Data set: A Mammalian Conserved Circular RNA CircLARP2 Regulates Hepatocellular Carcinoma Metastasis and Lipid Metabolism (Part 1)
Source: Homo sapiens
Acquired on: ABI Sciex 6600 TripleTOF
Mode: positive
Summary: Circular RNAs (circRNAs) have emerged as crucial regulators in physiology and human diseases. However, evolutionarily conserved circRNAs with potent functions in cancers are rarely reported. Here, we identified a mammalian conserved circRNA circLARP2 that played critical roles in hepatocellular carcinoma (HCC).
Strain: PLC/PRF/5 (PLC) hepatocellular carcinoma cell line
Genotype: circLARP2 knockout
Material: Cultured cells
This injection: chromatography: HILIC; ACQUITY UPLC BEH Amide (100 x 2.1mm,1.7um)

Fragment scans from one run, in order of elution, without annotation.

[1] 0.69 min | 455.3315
[212.2366 28];[240.2241 28];[427.2879 28];[455.3313 999]

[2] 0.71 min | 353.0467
[59.0506 67];[67.0560 67];[81.0710 67];[95.0812 67];[97.1019 135];[103.0704 67];[107.0833 67];[108.0876 67];[109.1053 67];[135.1169 135];[136.1168 67];[149.1259 67];[154.1212 135];[154.1317 67];[160.0439 67];[175.1409 67];[271.0744 135];[273.0933 67];[289.0767 135];[290.2438 67];[353.0422 999]

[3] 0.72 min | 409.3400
[69.0673 500];[89.0641 500];[97.0991 500];[126.0187 500];[171.1561 500];[339.2540 500];[357.2789 999];[375.2857 500]

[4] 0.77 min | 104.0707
[42.0372 33];[43.9183 22];[44.0525 999];[58.0614 11]

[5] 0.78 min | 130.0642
[41.0410 29];[45.0334 29];[51.0196 29];[55.0509 57];[69.0663 29];[70.0625 29];[71.0540 29];[72.0429 29];[77.0395 999];[102.0445 57];[103.0563 430];[104.0458 29];[128.0526 243];[130.0608 653]

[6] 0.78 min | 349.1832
[71.0872 333];[89.0603 333];[97.1021 333];[349.1878 999]

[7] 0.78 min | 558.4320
[133.0814 999];[256.2471 999]

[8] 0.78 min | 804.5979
[221.1331 201];[591.3206 201];[591.3376 402];[591.3821 402];[804.5953 999]

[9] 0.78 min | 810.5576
[184.0594 101];[184.0746 203];[725.5253 101];[725.5782 101];[793.4773 101];[793.5367 304];[804.5994 101];[810.5654 999]

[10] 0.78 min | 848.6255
[175.0910 128];[177.1105 128];[309.1734 128];[635.3403 256];[635.3544 128];[635.3934 128];[848.6290 999]

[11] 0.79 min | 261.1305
[93.0642 500];[109.1025 500];[111.0782 500];[119.0816 500];[141.0714 999];[169.0652 999];[174.0567 500];[197.0521 500]

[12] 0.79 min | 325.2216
[59.0474 799];[67.0515 599];[79.0568 599];[81.0673 799];[83.0889 400];[91.0512 400];[93.0696 400];[95.0827 400];[105.0688 400];[109.0981 400];[121.0617 400];[121.0988 599];[131.0884 400];[133.1024 599];[145.1038 799];[147.1149 799];[149.1295 799];[154.1214 799];[157.1031 599];[161.0946 799];[171.1252 599];[227.1730 999];[237.1717 599];[255.1841 799];[273.1887 799];[284.2851 599];[290.2033 599];[291.1953 999]

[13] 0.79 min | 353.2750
[57.0688 333];[67.0561 666];[69.0686 333];[81.0179 666];[81.0749 333];[82.0750 333];[95.0854 333];[97.0646 333];[107.0849 666];[119.0892 333];[121.0957 666];[145.0970 333];[147.1132 666];[149.1261 333];[154.1266 333];[161.1320 333];[182.1578 333];[185.1208 333];[203.1384 333];[255.1639 333];[262.0766 333];[271.0677 666];[273.0935 666];[273.1051 333];[301.2097 999];[301.2195 333];[312.3117 666];[318.2451 666]

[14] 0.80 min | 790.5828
[89.0616 500];[133.0748 500];[265.1590 500];[309.1856 999];[441.2825 500];[591.3476 999];[591.3784 500];[649.5046 500];[649.5368 500];[747.4868 500];[773.5977 999]

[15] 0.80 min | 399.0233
[71.0883 333];[81.0685 333];[89.0563 333];[96.0800 333];[129.0531 333];[193.1169 333];[213.0584 333];[259.1502 333];[296.2889 666];[296.3035 333];[399.0291 999]

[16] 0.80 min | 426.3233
[85.0252 999];[85.0550 500];[89.0524 500];[133.0878 999];[146.0940 500];[177.1123 500];[354.3427 999];[426.3213 500]

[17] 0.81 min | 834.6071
[89.0563 175];[133.0813 350];[133.0975 350];[177.0992 175];[177.1179 175];[184.0707 175];[221.1518 175];[415.2411 175];[459.2650 175];[591.3784 175];[635.3931 999];[649.5261 175];[777.0957 175];[817.5533 175];[817.6096 175]

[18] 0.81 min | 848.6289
[133.0813 76];[177.1104 76];[577.5317 76];[635.3613 151];[635.3860 151];[791.0524 151];[834.5969 76];[848.6408 999]

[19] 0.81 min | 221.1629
[41.0355 138];[46.0309 138];[67.0572 275];[69.0755 275];[77.0345 138];[79.0493 138];[81.0723 275];[93.0573 275];[93.0682 138];[94.0686 138];[95.0826 138];[104.0457 138];[105.0573 138];[106.0607 138];[107.0514 973];[109.0966 138];[119.0815 275];[121.0988 138];[130.0687 999];[132.0458 786];[157.0819 413];[158.0609 943];[175.0871 275];[176.1392 275];[186.0760 275];[204.1369 550];[204.1490 413];[205.1461 275]

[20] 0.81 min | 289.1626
[57.0698 500];[62.0619 250];[70.0612 250];[72.0417 250];[88.0750 500];[89.0749 250];[91.0539 250];[106.0809 250];[107.0863 250];[157.0660 250];[271.2411 250];[271.2735 500];[289.1652 999]

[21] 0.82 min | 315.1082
[159.0960 999];[184.0802 999];[187.1087 200];[212.0811 400];[216.1069 400];[240.0651 994];[256.1029 200];[272.0888 200];[272.1073 200];[283.0543 200];[283.0803 400];[315.1091 799]

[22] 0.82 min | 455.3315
[87.0481 500];[89.0576 500];[133.0861 999];[212.2264 500];[221.1433 500];[230.2394 500];[344.3569 500];[437.3738 500]

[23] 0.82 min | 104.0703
[42.0354 20];[44.0515 999]

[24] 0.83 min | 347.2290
[88.0711 170];[91.0525 170];[102.0884 170];[109.0995 170];[154.1213 170];[171.1085 170];[186.1527 340];[212.1077 170];[244.1428 340];[284.2802 340];[285.3023 999];[299.3127 340];[299.3273 509];[311.2744 170];[329.3221 509]

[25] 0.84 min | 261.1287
[70.0648 250];[115.0541 250];[121.1019 250];[131.0787 250];[141.0646 500];[157.0784 250];[261.1265 999]

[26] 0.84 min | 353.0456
[87.0389 31];[95.0785 31];[109.0980 31];[147.1080 31];[154.1318 31];[163.1109 31];[177.0674 31];[221.1538 31];[255.0785 31];[271.0768 125];[273.0795 31];[289.0840 31];[300.2325 31];[301.2145 62];[319.2259 31];[353.0450 999]

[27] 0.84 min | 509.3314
[134.0785 500];[376.2479 999];[376.2860 250]

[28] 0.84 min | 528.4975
[89.0590 333];[133.0829 333];[135.0810 333];[283.2577 999];[327.2191 333]

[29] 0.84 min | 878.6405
[679.4078 302];[679.4298 151];[878.6413 999]

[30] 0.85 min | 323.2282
[145.0986 500];[289.1748 999]

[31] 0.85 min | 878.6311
[89.0682 198];[177.1141 99];[221.1371 99];[309.1978 99];[679.3821 198];[679.4188 198];[679.4445 99];[861.5886 99];[878.6329 999]

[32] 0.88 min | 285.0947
[45.0325 333];[55.0540 333];[57.0688 666];[88.0711 333];[88.0804 333];[91.0606 666];[97.1007 333];[102.0857 333];[109.1010 333];[137.0629 333];[145.0970 333];[152.0749 333];[214.0853 333];[214.1079 666];[239.0887 333];[242.0834 999];[242.1009 666];[267.0892 666]

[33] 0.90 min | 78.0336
[52.0150 999]

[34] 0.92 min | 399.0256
[57.0676 333];[67.0560 333];[109.1008 333];[147.1129 333];[172.1337 333];[198.0571 333];[233.1610 333];[296.2715 333];[381.3096 333];[399.0256 999]

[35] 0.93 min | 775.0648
[184.0704 222];[385.2520 55];[385.2630 55];[386.2704 55];[390.2909 55];[399.0342 111];[775.0746 999]

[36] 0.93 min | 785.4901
[123.0596 400];[184.0704 799];[185.0670 200];[607.3468 200];[607.4091 400];[663.4226 400];[663.4479 999];[663.4805 400];[726.4591 200];[726.5083 200];[768.4772 200];[785.4922 599]

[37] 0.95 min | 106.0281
[42.0317 500];[77.0382 999];[78.0306 999];[79.0543 500]

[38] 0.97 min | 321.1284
[41.0391 333];[55.0550 666];[57.0730 333];[67.0526 666];[69.0452 333];[69.0697 666];[72.0405 333];[83.0811 333];[88.0724 333];[89.0563 333];[93.0682 333];[95.0881 999];[97.0992 666];[97.1047 333];[109.1097 666];[114.0464 333];[123.1158 333];[135.1234 333];[137.1319 333];[143.0610 333];[169.0687 333];[172.0177 333];[191.0776 333];[203.0742 333];[229.2341 333];[243.0812 333];[259.2699 666];[303.1931 333]

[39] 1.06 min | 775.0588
[184.0668 500];[184.0782 749];[385.2606 250];[390.2718 250];[398.9980 500];[399.0233 999]

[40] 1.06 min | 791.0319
[184.0706 174];[399.0289 44];[415.0033 280];[550.3398 44];[591.3473 44];[649.5186 44];[791.0400 999]

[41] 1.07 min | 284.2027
[45.0344 999];[46.0633 400];[57.0731 200];[60.0472 200];[71.0824 200];[88.0711 200];[89.0617 799];[90.0630 400];[130.1297 200];[133.0878 200];[134.0769 200];[141.1298 200];[210.0682 200];[221.0661 200]

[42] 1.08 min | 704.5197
[86.0963 37];[124.9957 37];[184.0688 999];[185.0730 184];[399.0096 37];[686.5067 37];[704.5097 184]

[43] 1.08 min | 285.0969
[45.0306 85];[46.0347 85];[72.0882 85];[89.0590 85];[135.0925 85];[143.0662 85];[156.0569 85];[159.0802 85];[171.0811 170];[171.0976 255];[185.0979 85];[186.0934 85];[186.1029 170];[186.1106 170];[196.0730 85];[197.0876 170];[212.1017 170];[214.1017 928];[214.1223 85];[233.0649 85];[242.0878 999];[242.1075 338];[257.0958 85];[268.0730 85];[268.0960 85];[285.0984 552]

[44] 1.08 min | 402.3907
[45.0287 50];[45.0372 100];[70.0660 50];[71.0836 50];[87.0390 50];[88.0711 50];[89.0603 199];[117.0919 50];[120.0588 50];[120.0681 50];[127.1129 50];[131.0675 50];[133.0862 150];[185.1514 50];[283.2649 100];[299.2522 50];[329.0903 50];[340.3505 779];[358.3722 999];[366.3326 100];[366.3622 100];[384.3732 100];[402.3878 826]

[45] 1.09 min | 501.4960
[228.2354 500];[256.2425 500];[256.2718 999];[256.2808 500];[399.0152 999];[399.0264 500];[400.0348 999];[501.4990 999]

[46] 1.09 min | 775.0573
[184.0631 666];[184.0765 999];[184.0860 333];[399.0011 666];[772.6718 333]

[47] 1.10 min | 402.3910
[45.0324 174];[59.0485 87];[89.0563 174];[102.0913 87];[103.0704 87];[120.0572 87];[133.0828 174];[147.0943 87];[175.0982 87];[177.1084 87];[283.2599 174];[340.3424 174];[340.3631 87];[366.3592 87];[402.3875 999]

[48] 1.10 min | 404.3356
[88.0763 666];[120.0603 333];[172.1689 333];[186.1795 999];[186.1967 999];[200.1531 333];[200.2028 666];[232.1774 333];[244.1845 333];[262.1947 333];[268.0843 333];[402.3705 333];[402.3959 333]

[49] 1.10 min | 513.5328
[228.2331 200];[256.2581 799];[284.2754 200];[284.2920 999]

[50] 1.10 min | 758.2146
[124.9924 41];[184.0515 41];[184.0725 999];[281.0529 164];[281.0623 82];[295.0926 41];[341.0167 41];[355.0623 41];[429.0818 82];[429.1051 41];[489.0646 41];[503.0921 123];[503.1331 82];[684.2142 41];[756.2057 41]

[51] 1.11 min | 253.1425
[45.0334 999];[57.0688 999];[59.0474 999];[67.0560 999];[81.0697 999];[105.0644 999];[123.0457 999];[135.0761 999];[136.0676 999];[141.0512 999];[147.0108 999];[161.1319 999];[171.1122 999]
